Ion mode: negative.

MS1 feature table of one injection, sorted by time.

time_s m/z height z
706 260.824 5.1e0 -
707 101.966 5.7e0 -
707 167.877 5.1e0 -
708 270.868 7.1e0 -
709 540.335 2.1e1 -
711 114.934 1.3e1 -
711 256.824 4.1e0 -
712 140.898 1.3e1 -
713 190.889 7.1e0 -
714 146.900 2.0e1 -
714 137.008 1.2e1 -
714 142.888 9.1e0 -
714 113.927 4.1e0 -
715 244.853 5.1e0 -
716 158.896 1.4e1 -
716 429.804 7.1e0 -
717 174.864 1.6e1 -
717 313.231 7.4e0 -
718 337.202 1.3e1 -
718 178.841 1.2e1 -
718 123.903 5.1e0 -
719 172.955 3.8e0 -
720 262.819 1.1e1 -
721 156.897 2.2e1 -
721 140.901 9.1e0 -
721 344.864 9.1e0 -
722 161.894 2.1e1 -
722 485.278 2.0e1 -
722 199.852 6.1e0 -
723 330.834 3.0e0 -
724 164.892 2.0e1 -
724 297.149 1.0e1 -
724 554.210 1.0e1 -
724 311.156 6.4e0 -
724 501.143 4.1e0 -
725 167.877 6.1e0 -
725 184.894 6.1e0 -
725 104.927 5.2e0 -
725 279.157 3.0e0 -
726 262.816 7.1e0 -
727 688.258 9.1e0 -
727 270.868 8.8e0 -
727 246.857 8.1e0 -
727 148.901 8.1e0 -
727 125.929 7.1e0 -
729 159.893 2.4e1 -
729 117.931 1.8e1 -
730 146.896 1.8e1 -
730 118.928 1.5e1 -
730 143.898 1.1e1 -
730 244.859 7.1e0 -
731 134.895 1.3e1 -
732 566.345 2.1e1 -
732 158.891 1.3e1 -
732 102.932 1.2e1 -
732 136.893 1.1e1 -
732 269.207 3.0e0 -
734 167.975 8.1e0 -
735 104.931 4.1e0 -
736 270.861 1.0e1 -
736 144.919 8.2e0 -
736 190.888 7.1e0 -
736 261.819 5.1e0 -
737 180.850 1.0e1 -
738 112.986 1.7e1 -
738 340.866 8.1e0 -
739 146.897 2.3e1 -
740 260.811 7.1e0 -
741 479.295 1.2e1 -
741 136.888 6.8e0 -
741 125.926 5.1e0 -
743 145.898 6.1e0 -
743 189.848 6.1e0 -
745 137.009 1.3e1 -
745 114.938 1.1e1 -
745 127.931 4.1e0 -
747 136.894 7.1e0 -
747 169.874 5.1e0 -
748 118.924 1.1e1 -
748 199.850 7.7e0 -
749 101.968 7.1e0 -
749 532.022 7.1e0 -
750 140.898 1.4e1 -
750 571.282 1.3e1 -
751 164.893 2.0e1 -
751 178.845 1.4e1 -
753 102.937 1.3e1 -
754 202.892 1.2e1 -
755 158.894 2.1e1 -
755 161.891 1.7e1 -
755 104.929 4.1e0 -
756 113.925 5.1e0 -
756 129.937 5.1e0 -
756 190.890 4.1e0 -
757 144.923 8.5e0 -
758 270.852 7.1e0 -
759 271.233 9.1e0 -
759 136.893 7.1e0 -
760 137.007 8.8e0 -
760 265.148 6.1e0 -
761 169.874 7.8e0 -
761 922.466 3.0e0 -
762 160.894 1.9e1 -
762 143.896 1.0e1 -
763 176.856 1.6e1 -
763 117.928 1.6e1 -
765 156.895 1.9e1 -
765 146.925 6.5e0 -
765 342.858 6.1e0 -
765 114.940 4.1e0 -
766 180.843 8.1e0 -
767 146.898 1.9e1 -
767 136.891 6.1e0 -
767 104.927 4.1e0 -
768 161.892 2.1e1 -
769 202.889 9.1e0 -
769 114.931 6.1e0 -
769 145.902 6.1e0 -
772 102.955 1.3e1 -
773 118.928 1.1e1 -
773 300.796 4.1e0 -
774 192.930 7.1e0 -
775 311.170 2.3e1 -
775 309.177 1.0e1 -
775 598.666 3.0e0 -
777 137.011 1.1e1 -
777 258.828 7.1e0 -
779 104.933 5.1e0 -
780 187.934 5.1e0 -
781 201.892 1.0e1 -
782 140.900 1.3e1 -
782 113.928 6.0e0 -
783 117.931 1.8e1 -
783 270.860 1.1e1 -
786 144.896 1.0e1 -
787 125.902 5.6e0 -
787 104.927 4.1e0 -
788 146.898 1.9e1 -
788 144.887 1.6e1 -
788 102.940 9.1e0 -
788 148.904 6.1e0 -
789 299.256 1.3e1 -
789 789.446 3.0e0 -
790 101.935 7.1e0 -
791 143.902 1.0e1 -
793 134.894 1.4e1 -
793 320.751 1.0e1 -
793 256.828 6.7e0 -
794 164.896 2.0e1 -
795 198.901 1.3e1 -
795 140.898 1.2e1 -
795 713.180 9.1e0 -
795 125.930 8.6e0 -
795 260.810 8.1e0 -
795 311.749 3.0e0 -
796 148.892 5.1e0 -
798 156.894 1.9e1 -
798 146.902 1.5e1 -
800 144.922 1.0e1 -
802 178.850 1.2e1 -
802 342.859 4.1e0 -
804 174.863 1.4e1 -
804 118.925 1.1e1 -
804 198.898 8.1e0 -
804 265.147 6.1e0 -
804 136.891 5.4e0 -
805 297.245 9.1e0 -
805 353.193 8.1e0 -
805 145.970 4.1e0 -
805 433.222 4.1e0 -
806 112.986 1.4e1 -
807 188.884 5.1e0 -
808 485.279 2.3e1 -
808 653.249 7.7e0 -
808 102.964 5.1e0 -
809 309.168 2.3e1 -
809 637.148 5.1e0 -
809 926.209 4.1e0 -
810 142.889 1.0e1 -
810 342.840 4.1e0 -
812 311.169 1.4e1 -
812 114.935 1.0e1 -
812 129.936 4.1e0 -
813 270.863 9.1e0 -
814 257.213 2.2e1 -
814 178.840 1.6e1 -
814 220.845 3.0e0 -
815 125.930 8.1e0 -
817 164.895 1.7e1 -
817 190.892 6.9e0 -
817 145.975 5.1e0 -
818 174.862 2.3e1 -
818 158.897 1.1e1 -
820 146.896 1.4e1 -
820 201.891 6.6e0 -
821 137.008 1.0e1 -
821 136.893 8.1e0 -
822 143.899 1.2e1 -
822 169.878 1.1e1 -
823 144.884 2.0e1 -
